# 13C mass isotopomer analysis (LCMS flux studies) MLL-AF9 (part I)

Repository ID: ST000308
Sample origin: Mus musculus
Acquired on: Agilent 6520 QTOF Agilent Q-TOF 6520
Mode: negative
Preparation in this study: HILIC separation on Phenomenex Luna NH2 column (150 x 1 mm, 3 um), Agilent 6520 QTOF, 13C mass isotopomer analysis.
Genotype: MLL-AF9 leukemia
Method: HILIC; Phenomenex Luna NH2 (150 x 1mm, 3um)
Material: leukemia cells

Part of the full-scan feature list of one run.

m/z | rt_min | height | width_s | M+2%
237.085 | 10.24 | 1.2e3 | 46 | -
821.559 | 10.26 | 2.9e3 | 49 | -
769.534 | 10.26 | 1.8e3 | 66 | -
171.076 | 10.27 | 1.4e3 | 40 | -
748.522 | 10.29 | 2.6e3 | 152 | -
263.074 | 10.31 | 3.7e3 | 53 | -
619.433 | 10.31 | 3.5e3 | 68 | -
744.550 | 10.31 | 3.3e3 | 121 | -
242.067 | 10.31 | 1.7e3 | 8 | -
347.089 | 10.32 | 2.3e3 | 48 | -
334.057 | 10.32 | 2.1e3 | 35 | -
646.453 | 10.32 | 1.6e3 | 62 | -
383.112 | 10.36 | 4.6e3 | 26 | -
645.449 | 10.37 | 3.3e3 | 68 | -
723.513 | 10.39 | 4.8e3 | 79 | -
306.074 | 10.39 | 2.3e3 | 37 | -
423.093 | 10.39 | 1.8e3 | 83 | -
175.043 | 10.41 | 5.1e3 | 15 | -
175.067 | 10.41 | 4.0e3 | 14 | -
649.470 | 10.41 | 2.0e3 | 64 | -
351.112 | 10.41 | 1.2e3 | 20 | -
239.003 | 10.42 | 3.2e3 | 58 | -
821.584 | 10.42 | 2.4e3 | 33 | -
151.059 | 10.42 | 1.5e3 | 29 | -
431.172 | 10.42 | 1.5e3 | 34 | -
599.232 | 10.42 | 1.3e3 | 51 | -
276.046 | 10.42 | 1.2e3 | 9 | -
160.843 | 10.42 | 1.2e3 | 6 | -
701.504 | 10.44 | 1.3e3 | 19 | -
792.571 | 10.46 | 2.2e3 | 144 | -
288.067 | 10.46 | 1.9e3 | 48 | -
745.553 | 10.46 | 1.8e3 | 121 | -
345.090 | 10.47 | 4.7e3 | 120 | -
267.097 | 10.47 | 2.2e3 | 34 | -
618.233 | 10.47 | 1.5e3 | 31 | -
769.535 | 10.51 | 1.7e3 | 40 | -
388.129 | 10.52 | 2.2e3 | 32 | -
878.444 | 10.52 | 1.9e3 | 12 | -
333.101 | 10.52 | 1.3e3 | 19 | -
317.093 | 10.54 | 1.6e3 | 40 | -
316.979 | 10.54 | 1.5e3 | 40 | -
195.032 | 10.54 | 1.4e3 | 22 | -
177.031 | 10.54 | 1.3e3 | 24 | -
331.104 | 10.56 | 3.2e3 | 41 | -
724.515 | 10.56 | 1.6e3 | 73 | -
274.051 | 10.57 | 3.4e3 | 130 | -
770.534 | 10.57 | 1.8e3 | 75 | -
466.140 | 10.57 | 1.4e3 | 8 | -
216.098 | 10.57 | 1.3e3 | 14 | -
426.155 | 10.57 | 1.2e3 | 14 | -
432.123 | 10.59 | 1.9e3 | 25 | -
136.034 | 10.59 | 1.6e3 | 23 | -
850.647 | 10.59 | 1.4e3 | 31 | -
768.532 | 10.62 | 3.8e3 | 82 | -
396.140 | 10.62 | 3.4e3 | 27 | -
230.078 | 10.62 | 1.5e3 | 25 | -
316.063 | 10.62 | 1.4e3 | 73 | -
780.543 | 10.64 | 2.2e3 | 11 | -
205.081 | 10.64 | 2.2e3 | 29 | -
304.065 | 10.64 | 1.3e3 | 16 | -
329.093 | 10.66 | 2.7e3 | 74 | -
330.080 | 10.66 | 2.0e3 | 21 | -
336.897 | 10.66 | 1.9e3 | 35 | -
760.513 | 10.66 | 1.6e3 | 50 | -
391.286 | 10.67 | 1.8e3 | 135 | -
820.606 | 10.69 | 1.9e3 | 20 | -
276.050 | 10.69 | 1.3e3 | 17 | -
208.933 | 10.72 | 5.6e3 | 59 | -
303.077 | 10.72 | 1.4e3 | 36 | -
311.910 | 10.72 | 1.3e3 | 50 | -
207.068 | 10.74 | 2.4e3 | 177 | -
261.056 | 10.74 | 1.9e3 | 102 | -
406.158 | 10.76 | 1.6e3 | 54 | -
222.044 | 10.76 | 1.5e3 | 24 | -
195.034 | 10.76 | 1.4e3 | 15 | -
289.063 | 10.76 | 1.4e3 | 23 | -
267.093 | 10.77 | 1.7e3 | 13 | -
391.288 | 10.77 | 1.6e3 | 8 | -
215.036 | 10.77 | 1.5e3 | 16 | -
234.922 | 10.77 | 1.4e3 | 35 | -
288.908 | 10.77 | 1.3e3 | 34 | -
136.936 | 10.77 | 1.3e3 | 20 | -
217.010 | 10.79 | 1.7e3 | 15 | -
160.839 | 10.79 | 1.3e3 | 12 | -
286.911 | 10.81 | 2.5e3 | 40 | -
465.152 | 10.81 | 2.2e3 | 47 | -
372.135 | 10.81 | 1.3e3 | 82 | -
780.527 | 10.82 | 1.4e3 | 13 | -
445.225 | 10.82 | 1.2e3 | 24 | -
317.100 | 10.82 | 1.2e3 | 31 | -
776.405 | 10.84 | 3.8e3 | 24 | -
290.078 | 10.84 | 1.3e3 | 11 | -
307.112 | 10.87 | 2.8e3 | 31 | -
276.047 | 10.87 | 1.2e3 | 7 | -
331.101 | 10.91 | 2.0e3 | 17 | -
285.098 | 10.92 | 1.7e3 | 105 | -
522.105 | 10.92 | 1.4e3 | 7 | -
775.903 | 10.94 | 4.6e3 | 26 | -
757.914 | 10.94 | 3.2e3 | 22 | -
878.452 | 10.97 | 2.3e3 | 26 | -
522.111 | 10.99 | 1.7e3 | 31 | -
772.491 | 10.99 | 1.3e3 | 13 | -
877.444 | 11.02 | 2.8e3 | 25 | -
859.454 | 11.06 | 1.3e3 | 23 | -
151.030 | 11.09 | 1.4e3 | 4 | -
760.517 | 11.09 | 1.3e3 | 10 | -
500.634 | 11.11 | 2.2e3 | 36 | -
558.592 | 11.11 | 1.7e3 | 35 | -
215.032 | 11.11 | 1.3e3 | 56 | -
442.675 | 11.12 | 3.0e3 | 34 | -
504.628 | 11.12 | 2.0e3 | 36 | -
560.588 | 11.14 | 2.2e3 | 32 | -
804.554 | 11.14 | 1.2e3 | 17 | -
223.019 | 11.16 | 1.9e3 | 40 | -
303.000 | 11.16 | 1.5e3 | 21 | -
246.048 | 11.16 | 1.4e3 | 24 | -
171.005 | 11.16 | 1.3e3 | 9 | -
780.473 | 11.16 | 1.3e3 | 5 | -
212.838 | 11.19 | 1.8e3 | 43 | -
179.054 | 11.19 | 1.6e3 | 13 | -
272.794 | 11.22 | 3.1e3 | 48 | -
502.631 | 11.22 | 2.8e3 | 34 | -
324.761 | 11.22 | 2.5e3 | 43 | -
446.669 | 11.22 | 2.2e3 | 37 | -
562.586 | 11.22 | 1.9e3 | 35 | -
384.717 | 11.22 | 1.7e3 | 33 | -
386.713 | 11.22 | 1.6e3 | 35 | -
233.077 | 11.22 | 1.3e3 | 12 | -
210.841 | 11.24 | 2.8e3 | 44 | -
305.025 | 11.24 | 2.2e3 | 10 | -
94.924 | 11.26 | 5.0e3 | 53 | -
326.758 | 11.26 | 3.3e3 | 42 | -
328.755 | 11.26 | 3.1e3 | 37 | -
444.672 | 11.26 | 3.0e3 | 35 | -
154.879 | 11.27 | 1.6e3 | 53 | -
445.131 | 11.27 | 1.5e3 | 34 | -
248.043 | 11.27 | 1.3e3 | 9 | -
150.885 | 11.29 | 4.6e3 | 51 | -
820.583 | 11.29 | 1.5e3 | 29 | -
235.177 | 11.29 | 1.3e3 | 16 | -
861.544 | 11.29 | 1.2e3 | 21 | -
152.883 | 11.31 | 5.0e3 | 51 | -
217.006 | 11.34 | 2.1e3 | 5 | -
330.752 | 11.34 | 1.2e3 | 24 | -
118.969 | 11.36 | 2.4e3 | 48 | -
208.844 | 11.36 | 2.1e3 | 46 | -
142.020 | 11.39 | 2.3e3 | 58 | -
152.028 | 11.41 | 4.1e3 | 22 | -
334.125 | 11.41 | 2.9e3 | 12 | -
217.007 | 11.42 | 1.8e3 | 10 | -
283.265 | 11.46 | 2.2e3 | 12 | -
198.954 | 11.49 | 2.4e3 | 84 | -
331.098 | 11.51 | 1.2e3 | 11 | -
326.032 | 11.52 | 1.3e3 | 16 | -
222.043 | 11.52 | 1.2e3 | 14 | -
772.487 | 11.54 | 1.3e3 | 15 | -
331.918 | 11.56 | 2.1e3 | 127 | -
329.921 | 11.56 | 2.1e3 | 112 | -
161.055 | 11.56 | 1.7e3 | 19 | -
275.936 | 11.56 | 1.2e3 | 11 | -
332.915 | 11.57 | 3.8e3 | 134 | -
267.072 | 11.57 | 2.1e3 | 11 | -
780.471 | 11.57 | 1.4e3 | 14 | -
347.091 | 11.59 | 1.3e3 | 30 | -
202.081 | 11.61 | 1.4e3 | 9 | -
290.080 | 11.62 | 1.2e3 | 11 | -
165.039 | 11.64 | 3.7e3 | 10 | -
820.576 | 11.64 | 1.7e3 | 11 | -
317.105 | 11.64 | 1.2e3 | 9 | -
317.095 | 11.66 | 1.2e3 | 12 | -
250.039 | 11.69 | 1.7e3 | 10 | -
303.000 | 11.71 | 3.5e3 | 9 | -
171.005 | 11.71 | 2.6e3 | 9 | -
327.034 | 11.71 | 2.2e3 | 13 | -
349.016 | 11.71 | 2.0e3 | 9 | -
152.996 | 11.71 | 1.7e3 | 9 | -
303.075 | 11.71 | 1.4e3 | 19 | -
360.959 | 11.71 | 1.2e3 | 8 | -
997.020 | 11.72 | 1.5e3 | 7 | -
426.992 | 11.72 | 1.4e3 | 7 | -
819.593 | 11.74 | 3.0e3 | 173 | -
465.151 | 11.74 | 2.2e3 | 40 | -
522.108 | 11.74 | 1.3e3 | 31 | -
780.488 | 11.74 | 1.3e3 | 15 | -
218.076 | 11.76 | 1.5e3 | 10 | -
179.054 | 11.77 | 5.6e3 | 8 | -
233.077 | 11.77 | 4.6e3 | 9 | -
286.911 | 11.77 | 2.5e3 | 20 | -
232.092 | 11.77 | 2.1e3 | 8 | -
368.244 | 11.77 | 1.3e3 | 50 | -
298.027 | 11.79 | 2.5e3 | 9 | -
248.043 | 11.79 | 1.6e3 | 40 | -
306.074 | 11.81 | 1.5e3 | 21 | -
234.923 | 11.81 | 1.4e3 | 23 | -
177.037 | 11.81 | 1.2e3 | 7 | -
329.092 | 11.82 | 1.6e3 | 33 | -
822.567 | 11.82 | 1.3e3 | 101 | -
288.908 | 11.82 | 1.2e3 | 16 | -
433.192 | 11.84 | 1.6e3 | 7 | -
214.913 | 11.86 | 1.6e3 | 95 | -
331.103 | 11.86 | 1.5e3 | 20 | -
818.590 | 11.87 | 5.3e3 | 178 | -
252.053 | 11.87 | 2.7e3 | 7 | -
550.644 | 11.87 | 1.8e3 | 20 | -
445.134 | 11.87 | 1.7e3 | 50 | -
669.458 | 11.89 | 1.9e3 | 16 | 32
551.644 | 11.89 | 1.4e3 | 14 | -
326.040 | 11.89 | 1.2e3 | 15 | -
257.923 | 11.91 | 5.6e3 | 129 | -
669.453 | 11.91 | 1.8e3 | 16 | -
1066.323 | 11.92 | 2.3e3 | 17 | -
820.584 | 11.96 | 2.0e3 | 23 | -
412.072 | 11.97 | 3.7e3 | 8 | -
170.044 | 11.97 | 2.2e3 | 7 | -
772.493 | 11.97 | 1.2e3 | 32 | -
638.212 | 11.97 | 1.2e3 | 41 | -
87.008 | 11.99 | 2.3e3 | 8 | -
197.806 | 11.99 | 1.6e3 | 109 | -
366.058 | 11.99 | 1.2e3 | 8 | -
821.579 | 12.01 | 1.5e3 | 51 | -
411.125 | 12.02 | 1.7e3 | 5 | -
217.004 | 12.04 | 2.8e3 | 44 | -
852.505 | 12.06 | 2.0e3 | 134 | -
298.027 | 12.07 | 1.7e3 | 9 | -
369.239 | 12.07 | 1.4e3 | 84 | -
821.587 | 12.07 | 1.3e3 | 10 | -
394.060 | 12.07 | 1.2e3 | 7 | -
328.059 | 12.09 | 4.2e3 | 8 | -
327.053 | 12.09 | 2.6e3 | 4 | -
854.502 | 12.11 | 1.7e3 | 122 | -
260.918 | 12.17 | 3.5e3 | 115 | -
276.931 | 12.17 | 3.3e3 | 130 | -
380.905 | 12.17 | 1.2e3 | 120 | -
507.204 | 12.19 | 2.2e3 | 9 | -
282.066 | 12.19 | 1.7e3 | 28 | -
259.920 | 12.21 | 4.4e3 | 133 | -
261.055 | 12.21 | 1.8e3 | 69 | -
811.531 | 12.22 | 1.8e3 | 201 | -
317.096 | 12.22 | 1.4e3 | 11 | -
311.910 | 12.24 | 1.7e3 | 64 | -
836.538 | 12.27 | 1.5e3 | 95 | -
215.031 | 12.29 | 1.4e3 | 39 | -
579.076 | 12.31 | 1.5e3 | 46 | -
215.034 | 12.31 | 1.2e3 | 9 | -
347.088 | 12.32 | 1.6e3 | 37 | -
324.092 | 12.34 | 2.2e3 | 10 | -
326.034 | 12.34 | 1.6e3 | 29 | -
150.886 | 12.34 | 1.3e3 | 21 | -
795.549 | 12.36 | 4.9e3 | 177 | -
674.197 | 12.36 | 1.6e3 | 111 | -
288.058 | 12.39 | 4.9e3 | 9 | -
391.024 | 12.39 | 2.3e3 | 9 | -
289.058 | 12.39 | 2.0e3 | 9 | -
162.838 | 12.39 | 1.9e3 | 81 | -
243.062 | 12.39 | 1.8e3 | 9 | -
282.062 | 12.39 | 1.6e3 | 9 | -
151.025 | 12.41 | 3.2e3 | 11 | -
329.091 | 12.41 | 2.3e3 | 52 | -
243.060 | 12.41 | 1.8e3 | 9 | -
469.001 | 12.41 | 1.7e3 | 11 | -
136.889 | 12.42 | 1.3e3 | 10 | -
314.904 | 12.44 | 3.2e3 | 109 | -
160.841 | 12.44 | 2.0e3 | 138 | -
316.062 | 12.44 | 1.2e3 | 15 | -
796.545 | 12.46 | 4.7e3 | 156 | -
465.147 | 12.46 | 1.8e3 | 24 | -
311.910 | 12.46 | 1.6e3 | 33 | -
306.074 | 12.47 | 2.3e3 | 52 | -
233.058 | 12.47 | 1.3e3 | 25 | -
327.031 | 12.49 | 2.9e3 | 35 | -
347.089 | 12.49 | 1.9e3 | 27 | -
674.205 | 12.49 | 1.3e3 | 14 | -
820.573 | 12.51 | 2.2e3 | 134 | -
330.079 | 12.51 | 1.9e3 | 67 | -
231.062 | 12.52 | 3.1e3 | 34 | -
274.141 | 12.52 | 2.1e3 | 13 | -
797.547 | 12.52 | 2.0e3 | 111 | -
576.495 | 12.52 | 1.6e3 | 34 | -
113.025 | 12.52 | 1.4e3 | 12 | -
209.080 | 12.56 | 4.7e3 | 35 | -
248.042 | 12.56 | 1.7e3 | 45 | -
390.125 | 12.56 | 1.4e3 | 9 | -
585.362 | 12.56 | 1.3e3 | 12 | -
211.077 | 12.57 | 1.9e3 | 38 | -
501.099 | 12.59 | 1.4e3 | 14 | -
529.285 | 12.61 | 1.2e3 | 8 | -
217.004 | 12.62 | 3.1e3 | 71 | -
356.993 | 12.62 | 1.6e3 | 44 | -
204.086 | 12.62 | 1.5e3 | 11 | -
171.139 | 12.62 | 1.3e3 | 8 | -
209.934 | 12.66 | 1.3e3 | 17 | -
285.099 | 12.66 | 1.2e3 | 13 | -
317.093 | 12.69 | 1.6e3 | 35 | -
431.173 | 12.69 | 1.4e3 | 8 | -
522.111 | 12.71 | 1.6e3 | 64 | -
517.266 | 12.71 | 1.3e3 | 28 | -
529.280 | 12.71 | 1.3e3 | 8 | -
288.909 | 12.72 | 1.5e3 | 50 | -
848.646 | 12.72 | 1.3e3 | 78 | -
248.042 | 12.72 | 1.3e3 | 17 | -
445.131 | 12.74 | 1.3e3 | 17 | -
145.061 | 12.74 | 1.3e3 | 19 | -
338.895 | 12.74 | 1.2e3 | 40 | -
159.844 | 12.74 | 1.2e3 | 71 | -
329.090 | 12.76 | 1.9e3 | 7 | -
233.923 | 12.76 | 1.7e3 | 15 | -
136.935 | 12.76 | 1.7e3 | 53 | -
161.841 | 12.76 | 1.5e3 | 63 | -
173.957 | 12.76 | 1.4e3 | 50 | -
369.243 | 12.76 | 1.3e3 | 11 | -
345.088 | 12.77 | 3.9e3 | 48 | -
388.130 | 12.77 | 2.6e3 | 51 | -
501.264 | 12.77 | 1.3e3 | 11 | -
234.922 | 12.79 | 1.6e3 | 57 | -
821.575 | 12.79 | 1.5e3 | 27 | -
286.911 | 12.81 | 3.3e3 | 51 | -
327.029 | 12.81 | 2.9e3 | 12 | -
331.103 | 12.81 | 2.6e3 | 58 | -
399.051 | 12.81 | 2.1e3 | 63 | -
389.121 | 12.81 | 1.5e3 | 21 | -
372.134 | 12.81 | 1.5e3 | 35 | -
390.130 | 12.81 | 1.3e3 | 18 | -
154.946 | 12.82 | 5.1e3 | 53 | -
210.932 | 12.82 | 3.8e3 | 53 | -
260.918 | 12.82 | 2.5e3 | 21 | -
674.201 | 12.82 | 1.7e3 | 65 | -
423.094 | 12.82 | 1.5e3 | 30 | -
196.902 | 12.84 | 1.3e3 | 84 | -
336.897 | 12.86 | 4.5e3 | 47 | -
470.254 | 12.86 | 2.1e3 | 49 | -
198.953 | 12.86 | 1.4e3 | 26 | -
209.933 | 12.86 | 1.3e3 | 8 | -
304.064 | 12.87 | 1.6e3 | 24 | -
326.036 | 12.87 | 1.5e3 | 10 | -
638.216 | 12.87 | 1.3e3 | 6 | -
513.294 | 12.87 | 1.2e3 | 38 | -
672.220 | 12.89 | 2.7e3 | 48 | -
472.245 | 12.89 | 1.4e3 | 32 | -
235.180 | 12.91 | 1.9e3 | 13 | -
495.269 | 12.91 | 1.2e3 | 10 | -
271.156 | 12.92 | 2.0e3 | 159 | -
346.993 | 12.96 | 1.8e3 | 6 | -
154.011 | 12.97 | 5.2e3 | 8 | -
211.969 | 12.97 | 4.5e3 | 8 | -
331.012 | 12.97 | 4.1e3 | 4 | -
442.067 | 12.97 | 2.9e3 | 4 | -
213.966 | 12.97 | 2.0e3 | 7 | -
663.293 | 12.97 | 1.2e3 | 9 | -
303.022 | 12.99 | 5.0e3 | 7 | -
891.607 | 12.99 | 3.1e3 | 8 | 14
259.129 | 13.01 | 1.5e3 | 6 | -
154.947 | 13.01 | 1.5e3 | 12 | -
317.038 | 13.04 | 4.4e3 | 6 | -
905.622 | 13.09 | 3.1e3 | 12 | 22
528.078 | 13.12 | 1.5e3 | 10 | -
353.033 | 13.14 | 5.7e3 | 11 | -
188.001 | 13.14 | 2.1e3 | 13 | -
375.020 | 13.16 | 2.2e3 | 10 | -
221.969 | 13.16 | 1.2e3 | 14 | -
219.971 | 13.19 | 2.8e3 | 17 | -
129.090 | 13.26 | 1.3e3 | 30 | -
505.064 | 13.31 | 3.7e3 | 9 | 45
637.221 | 13.31 | 2.2e3 | 33 | -
455.072 | 13.31 | 1.3e3 | 5 | -
285.098 | 13.32 | 1.3e3 | 55 | -
502.249 | 13.32 | 1.2e3 | 10 | -
249.031 | 13.34 | 5.1e3 | 11 | -
274.051 | 13.34 | 2.9e3 | 22 | -
401.048 | 13.34 | 1.2e3 | 17 | -
232.923 | 13.36 | 3.2e3 | 15 | -
195.810 | 13.36 | 1.6e3 | 191 | -
399.052 | 13.37 | 2.2e3 | 71 | -
465.141 | 13.37 | 2.0e3 | 8 | -
956.978 | 13.37 | 1.5e3 | 27 | -
444.234 | 13.37 | 1.4e3 | 16 | -
329.920 | 13.37 | 1.2e3 | 10 | -
574.495 | 13.39 | 2.0e3 | 45 | -
248.043 | 13.39 | 1.9e3 | 17 | -
197.806 | 13.39 | 1.9e3 | 17 | -
330.080 | 13.39 | 1.7e3 | 15 | -
698.077 | 13.41 | 4.1e3 | 10 | 43
598.011 | 13.41 | 1.4e3 | 10 | -
121.029 | 13.41 | 1.2e3 | 71 | -
778.018 | 13.42 | 1.6e3 | 10 | -
260.021 | 13.44 | 2.6e3 | 10 | -
487.099 | 13.46 | 5.7e3 | 10 | -
547.112 | 13.47 | 2.7e3 | 8 | -
271.156 | 13.47 | 2.2e3 | 55 | -
495.067 | 13.47 | 1.3e3 | 7 | -
428.026 | 13.49 | 5.0e3 | 8 | -
761.516 | 13.49 | 2.0e3 | 150 | -
495.062 | 13.49 | 1.4e3 | 6 | -
317.094 | 13.49 | 1.4e3 | 15 | -
376.121 | 13.49 | 1.3e3 | 8 | -
136.891 | 13.49 | 1.3e3 | 51 | -
603.015 | 13.49 | 1.2e3 | 9 | -
470.254 | 13.51 | 2.8e3 | 26 | -
367.242 | 13.51 | 2.3e3 | 58 | -
345.091 | 13.52 | 3.7e3 | 11 | -
360.140 | 13.52 | 1.2e3 | 29 | -
